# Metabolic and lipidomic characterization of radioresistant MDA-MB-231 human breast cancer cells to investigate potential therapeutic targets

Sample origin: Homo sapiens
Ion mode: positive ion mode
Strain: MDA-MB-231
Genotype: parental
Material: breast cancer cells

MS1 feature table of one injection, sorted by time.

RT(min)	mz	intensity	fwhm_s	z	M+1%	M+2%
1.09	669.1	2.4e4	1	-	-	-
1.09	810.9	2.2e4	4	-	-	-
1.09	680.0	2.2e4	2	-	-	-
1.09	806.4	2.1e4	2	-	-	-
1.09	771.4	1.9e4	1	-	-	-
1.09	797.7	1.7e4	1	-	-	-
1.09	985.5	1.7e4	1	-	-	-
1.09	610.9	3.3e4	11	-	-	-
1.09	508.7	2.7e4	5	-	-	-
1.09	579.2	2.0e4	0	-	-	-
1.09	1034.4	1.9e4	2	-	-	-
1.09	688.0	1.8e4	6	-	-	-
1.09	774.0	1.7e4	2	-	-	-
1.09	628.0	1.7e4	4	-	-	-
1.10	612.2	2.3e4	6	-	-	-
1.10	831.9	2.1e4	19	-	-	-
1.10	612.8	1.7e4	6	-	-	-
1.10	818.1	3.8e4	4	-	-	-
1.10	824.6	2.8e4	5	-	-	-
1.10	816.3	2.5e4	4	-	-	-
1.10	508.6	2.4e4	5	-	-	-
1.10	1090.2	2.1e4	1	-	-	-
1.10	735.6	1.8e4	7	-	-	-
1.10	801.9	3.7e4	2	-	-	-
1.10	776.5	1.8e4	4	1	62	-
1.10	792.5	1.8e4	6	-	-	-
1.10	591.0	1.8e4	3	-	-	-
1.10	677.1	1.7e4	7	-	-	-
1.10	820.1	3.8e4	7	-	-	-
1.10	578.0	3.2e4	4	-	-	-
1.10	1039.3	2.6e4	1	-	-	-
1.10	774.6	2.5e4	8	-	-	-
1.10	1040.8	2.3e4	1	-	-	-
1.10	576.1	2.2e4	6	-	-	-
1.10	815.1	2.2e4	1	-	-	-
1.10	584.7	1.9e4	5	-	-	-
1.10	1061.7	1.8e4	1	-	-	-
1.10	532.2	3.4e4	7	-	-	-
1.10	704.5	2.3e4	5	-	-	-
1.10	721.2	2.2e4	3	-	-	-
1.10	721.8	1.7e4	2	-	-	-
1.11	782.6	3.4e4	4	-	-	-
1.11	813.5	2.1e4	9	-	-	-
1.11	896.4	2.0e4	1	-	-	-
1.11	734.4	3.1e4	2	-	-	-
1.11	577.6	2.0e4	4	-	-	-
1.11	1041.7	2.0e4	12	1	71	-
1.11	722.4	1.9e4	1	-	-	-
1.11	718.8	1.9e4	2	-	-	-
1.11	780.6	1.8e4	8	-	-	-
1.11	1015.3	1.7e4	2	-	-	-
1.11	833.9	1.7e4	3	-	-	-
1.11	783.0	2.3e4	2	-	-	-
1.11	812.4	2.1e4	5	-	-	-
1.11	822.4	2.0e4	1	1	70	-
1.11	775.5	2.0e4	2	-	-	-
1.11	832.1	1.9e4	1	-	-	-
1.11	777.4	1.8e4	1	-	-	-
1.11	814.9	3.0e4	1	-	-	-
1.11	611.5	2.6e4	3	-	-	-
1.12	759.5	3.2e4	7	-	-	-
1.12	564.3	3.2e4	7	-	-	-
1.12	782.3	2.3e4	2	-	-	-
1.12	775.0	2.2e4	4	-	-	-
1.12	609.6	2.1e4	3	-	-	-
1.12	704.6	2.0e4	2	-	-	-
1.12	1039.4	2.0e4	3	-	-	-
1.12	719.9	1.9e4	2	-	-	-
1.12	690.4	1.7e4	5	-	-	-
1.12	792.8	1.7e4	3	-	-	-
1.12	943.9	1.7e4	7	-	-	-
1.12	1014.0	2.6e4	3	-	-	-
1.12	624.9	2.2e4	5	-	-	-
1.12	1156.2	1.9e4	3	-	-	-
1.12	807.7	1.9e4	6	-	-	-
1.12	734.6	3.3e4	3	-	-	-
1.12	1035.5	3.1e4	2	1	84	-
1.12	895.2	2.3e4	5	-	-	-
1.12	1120.8	2.1e4	1	-	-	-
1.12	684.1	2.1e4	10	-	-	-
1.12	1071.8	2.0e4	3	-	-	-
1.12	533.1	1.7e4	5	-	-	-
1.12	793.2	1.7e4	5	-	-	-
1.12	832.5	2.5e4	6	-	-	-
1.12	593.0	2.4e4	3	-	-	-
1.12	584.9	2.3e4	2	-	-	-
1.12	1044.5	1.9e4	4	-	-	-
1.12	799.3	1.8e4	7	-	-	-
1.13	817.4	2.7e4	3	-	-	-
1.13	480.6	1.9e4	5	-	-	-
1.13	1044.1	1.8e4	3	-	-	-
1.13	770.4	1.7e4	4	1	75	-
1.13	719.5	2.2e4	11	-	-	-
1.13	791.6	2.1e4	2	-	-	-
1.13	806.4	2.0e4	4	-	-	-
1.13	918.9	2.0e4	1	1	62	-
1.13	768.3	1.9e4	3	-	-	-
1.13	578.9	3.5e4	7	-	-	-
1.13	810.6	3.1e4	7	-	-	-
1.13	703.5	2.9e4	8	-	-	-
